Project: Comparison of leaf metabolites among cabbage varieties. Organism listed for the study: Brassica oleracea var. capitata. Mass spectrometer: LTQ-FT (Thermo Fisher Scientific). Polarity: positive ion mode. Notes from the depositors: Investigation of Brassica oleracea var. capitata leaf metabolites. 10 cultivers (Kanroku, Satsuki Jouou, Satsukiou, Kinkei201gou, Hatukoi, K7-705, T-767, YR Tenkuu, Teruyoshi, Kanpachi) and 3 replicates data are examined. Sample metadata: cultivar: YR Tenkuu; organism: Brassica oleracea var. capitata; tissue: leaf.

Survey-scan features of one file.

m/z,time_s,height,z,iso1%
267.955,326,1.0e3,-,-
829.391,329,5.1e3,-,-
382.029,329,2.8e3,-,-
236.182,334,8.8e3,-,-
307.989,334,5.0e3,-,-
1126.046,334,4.8e3,-,-
1253.539,334,3.1e3,-,-
309.004,335,3.3e4,1,6
1123.717,335,1.4e4,-,-
1279.557,335,4.1e3,1,60
1103.776,335,1.9e3,-,-
1125.727,339,4.0e3,-,-
829.891,339,3.5e3,-,-
378.043,341,3.7e3,-,-
1217.604,342,2.8e3,-,-
1080.222,342,2.5e3,-,-
1217.647,342,1.9e3,-,-
307.989,345,5.1e3,-,-
268.954,345,3.0e3,-,-
844.459,347,5.2e3,-,-
1122.550,347,3.2e3,-,-
1220.565,348,3.9e3,-,-
1118.653,348,3.7e3,-,-
821.891,348,3.0e3,2,96
267.951,350,3.4e4,-,-
265.954,350,3.2e4,-,-
818.414,350,3.1e4,2,72
1360.762,350,2.0e4,-,-
540.613,350,1.8e4,3,104
1114.555,350,1.8e4,1,74
312.998,350,1.5e4,-,-
1101.633,350,1.4e4,1,53
377.041,350,1.3e4,-,-
811.440,350,1.2e4,-,-
269.948,350,7.9e3,-,-
309.986,350,7.0e3,-,-
610.241,350,6.7e3,-,-
1217.468,350,4.7e3,1,83
1101.558,350,4.4e3,1,60
811.943,350,3.8e3,-,-
829.892,350,3.4e3,-,-
308.977,350,3.0e3,-,-
611.310,350,2.5e3,-,-
1114.981,350,2.2e3,-,-
812.377,350,2.2e3,-,-
834.409,352,1.2e4,2,98
811.902,352,1.0e4,-,-
223.549,352,4.3e3,-,-
834.392,352,4.0e3,-,-
1102.773,352,3.6e3,-,-
818.368,352,2.9e3,-,-
610.318,352,2.1e3,-,-
818.897,353,3.6e3,-,-
265.948,353,2.8e3,-,-
984.313,353,2.8e3,-,-
609.208,353,2.3e3,-,-
819.916,355,5.1e3,-,-
812.403,355,4.9e3,-,-
626.344,355,3.7e3,-,-
821.390,355,3.2e3,-,-
1361.378,355,1.8e3,-,-
1125.604,358,4.2e3,-,-
1233.549,358,3.2e3,-,-
810.340,366,1.2e4,-,-
543.132,372,3.8e4,-,-
520.181,372,3.7e4,-,-
505.176,372,3.6e4,-,-
177.059,372,2.3e4,-,-
284.080,372,2.2e4,-,-
476.160,374,2.7e4,-,-
385.145,374,2.5e4,-,-
177.061,374,2.0e4,-,-
222.097,374,1.8e4,-,-
475.176,374,1.6e4,-,-
147.076,375,3.4e4,-,-
380.015,375,7.4e3,-,-
1140.653,377,2.7e4,-,-
397.383,378,1.6e4,-,-
609.270,381,2.4e4,-,-
836.269,384,4.1e4,-,-
475.176,385,3.6e4,-,-
364.268,385,3.4e4,-,-
494.138,385,3.1e4,-,-
494.147,385,2.5e4,-,-
707.220,387,2.7e4,-,-
377.041,388,3.5e4,-,-
505.176,388,3.5e4,-,-
1495.750,388,3.1e4,-,-
723.163,388,2.9e4,-,-
364.269,388,2.2e4,-,-
489.177,388,1.1e4,-,-
236.184,390,2.5e4,-,-
738.151,390,2.3e4,-,-
223.552,390,1.9e4,-,-
490.190,390,1.1e4,-,-
379.038,392,3.4e4,-,-
222.097,392,3.0e4,-,-
383.077,392,2.4e4,-,-
702.294,392,1.9e4,-,-
489.186,392,1.6e4,-,-
249.206,394,3.3e4,-,-
965.331,394,3.1e4,-,-
147.076,394,2.9e4,-,-
448.165,394,1.5e4,-,-
462.181,394,1.4e4,-,-
811.377,394,1.4e4,-,-
266.232,396,3.1e4,-,-
1140.655,396,2.9e4,-,-
810.398,396,2.3e4,-,-
365.105,396,1.8e4,-,-
981.474,396,1.6e4,-,-
281.098,398,1.3e4,-,-
360.156,399,3.5e4,-,-
235.182,399,2.2e4,-,-
249.206,401,3.3e4,-,-
441.100,401,1.9e4,-,-
378.044,401,9.4e3,-,-
147.076,403,3.1e4,-,-
810.900,403,2.6e4,-,-
540.946,403,1.9e4,-,-
381.035,403,1.6e4,-,-
379.038,404,4.0e4,-,-
1119.724,404,3.8e4,1,41
371.129,404,1.1e4,-,-
263.012,404,1.1e4,-,-
242.077,406,2.2e4,-,-
263.014,406,2.1e4,-,-
242.083,406,1.6e4,-,-
610.260,406,1.4e4,-,-
377.032,406,7.8e3,-,-
540.611,408,2.0e4,-,-
625.275,408,1.3e4,-,-
198.185,408,1.3e4,-,-
391.284,408,1.0e4,-,-
1139.650,410,3.8e4,-,-
266.232,410,3.3e4,-,-
611.287,410,2.8e4,-,-
810.373,410,2.7e4,2,67
266.228,410,8.8e3,-,-
236.184,412,3.2e4,-,-
195.087,413,1.3e4,-,-
380.022,415,1.6e4,-,-
223.551,422,1.8e4,-,-
460.202,424,2.8e4,-,-
366.285,425,3.1e4,-,-
360.149,427,2.3e4,-,-
147.076,431,1.9e4,-,-
223.551,435,1.8e4,-,-
1139.650,439,2.4e4,1,76
1146.752,439,2.2e4,-,-
195.087,439,1.3e4,-,-
610.273,440,1.5e4,-,-
266.232,442,3.1e4,-,-
294.263,442,1.1e4,-,-
198.185,444,9.4e3,-,-
360.150,451,3.4e4,-,-
810.955,451,6.9e3,-,-
224.185,453,1.5e4,-,-
818.912,453,9.7e3,-,-
380.039,453,7.7e3,-,-
242.087,453,7.4e3,-,-
540.611,455,2.4e4,-,-
410.038,455,1.7e4,-,-
473.071,456,1.6e4,-,-
1102.624,456,6.3e3,-,-
236.180,458,5.9e3,-,-
810.453,460,5.8e3,-,-
198.097,463,9.3e3,-,-
363.996,463,6.1e3,-,-
811.400,465,1.9e4,-,-
198.185,465,1.0e4,-,-
249.206,467,2.3e4,-,-
224.185,467,1.5e4,-,-
195.087,467,1.3e4,-,-
641.270,467,9.6e3,-,-
1120.727,469,2.5e4,-,-
625.274,469,1.5e4,-,-
610.211,471,1.2e4,-,-
379.038,472,3.8e4,-,-
811.917,472,2.4e4,-,-
376.046,472,1.1e4,-,-
612.207,474,2.3e4,-,-
1123.676,474,1.9e4,-,-
159.112,474,1.5e4,-,-
469.353,474,1.5e4,-,-
147.076,474,1.2e4,-,-
540.611,477,2.5e4,-,-
294.263,479,1.1e4,-,-
810.899,481,3.7e4,-,-
159.113,481,1.4e4,-,-
266.228,485,8.6e3,-,-
1121.726,485,6.6e3,-,-
611.306,487,5.0e3,-,-
382.029,489,1.3e4,-,-
1119.646,491,9.1e3,-,-
380.041,491,7.0e3,-,-
381.035,493,1.7e4,-,-
236.184,495,3.0e4,-,-
551.852,495,9.8e3,-,-
309.997,497,9.3e3,-,-
